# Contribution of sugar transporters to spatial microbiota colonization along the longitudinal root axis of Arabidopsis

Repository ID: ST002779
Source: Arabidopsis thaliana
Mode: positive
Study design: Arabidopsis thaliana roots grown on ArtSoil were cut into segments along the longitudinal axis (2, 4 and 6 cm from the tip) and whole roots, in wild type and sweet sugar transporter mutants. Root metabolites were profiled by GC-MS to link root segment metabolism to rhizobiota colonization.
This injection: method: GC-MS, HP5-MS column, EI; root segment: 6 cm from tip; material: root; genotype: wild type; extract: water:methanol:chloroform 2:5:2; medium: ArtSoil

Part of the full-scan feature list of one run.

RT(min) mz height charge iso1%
24.69 327.015 9.3e3 1 31
24.71 343.024 3.5e3 - -
24.71 207.150 3.1e3 - -
24.74 207.153 3.0e3 - -
24.75 219.079 3.4e3 - -
24.75 179.082 3.2e3 - -
24.75 217.086 8.2e3 - -
24.75 488.352 4.1e3 1 40
24.75 219.082 3.8e3 1 22
24.76 236.079 3.3e3 - -
24.76 329.021 3.0e3 - -
24.81 328.019 3.1e3 - -
24.84 327.016 8.6e3 - -
24.84 192.991 3.9e3 - -
24.84 343.023 3.5e3 - -
24.86 217.085 6.6e3 - -
24.87 327.016 9.2e3 - -
24.89 192.988 3.9e3 - -
24.92 118.995 3.0e3 - -
24.92 176.980 3.4e3 - -
24.94 266.996 5.5e3 - -
24.96 255.009 3.3e3 - -
24.98 430.075 3.1e3 - -
25.00 329.021 3.0e3 1 28
25.01 192.988 4.2e3 - -
25.03 403.026 2.9e3 - -
25.04 343.021 3.4e3 - -
25.05 225.035 3.0e3 1 23
25.05 385.301 4.7e3 1 30
25.05 67.052 3.3e3 - -
25.06 129.068 9.3e3 - -
25.06 328.024 3.1e3 - -
25.07 192.989 4.2e3 - -
25.13 192.988 4.3e3 - -
25.13 255.009 3.1e3 - -
25.13 207.150 2.9e3 - -
25.14 217.085 5.5e3 - -
25.14 430.072 3.2e3 - -
25.21 346.075 3.0e3 - -
25.25 329.021 3.1e3 - -
25.26 217.085 5.2e3 - -
25.27 255.009 3.3e3 - -
25.29 217.083 4.6e3 - -
25.34 217.083 5.1e3 - -
25.35 129.066 3.7e3 - -
25.36 329.023 3.1e3 - -
25.40 343.022 3.4e3 - -
25.43 328.020 3.0e3 - -
25.44 192.990 3.7e3 - -
25.45 343.025 3.4e3 - -
25.48 217.082 4.4e3 - -
25.53 192.990 4.0e3 - -
25.54 217.085 4.4e3 - -
25.54 192.987 4.3e3 - -
25.58 343.020 3.5e3 - -
25.62 221.077 5.2e3 - -
25.63 255.010 3.1e3 - -
25.63 503.090 3.0e3 - -
25.63 343.021 3.5e3 - -
25.65 217.083 4.2e3 - -
25.70 647.400 8.0e3 1 48
25.70 316.188 4.2e3 2 42
25.70 662.423 4.8e3 1 40
25.72 328.021 3.0e3 - -
25.74 267.000 4.9e3 - -
25.74 192.988 4.2e3 - -
25.74 327.014 7.6e3 - -
25.79 217.083 3.8e3 - -
25.83 217.081 3.5e3 - -
25.83 343.026 3.3e3 - -
25.87 192.989 4.0e3 - -
25.88 192.986 3.8e3 - -
25.88 217.085 4.0e3 - -
25.91 192.990 3.8e3 - -
25.95 343.017 3.3e3 - -
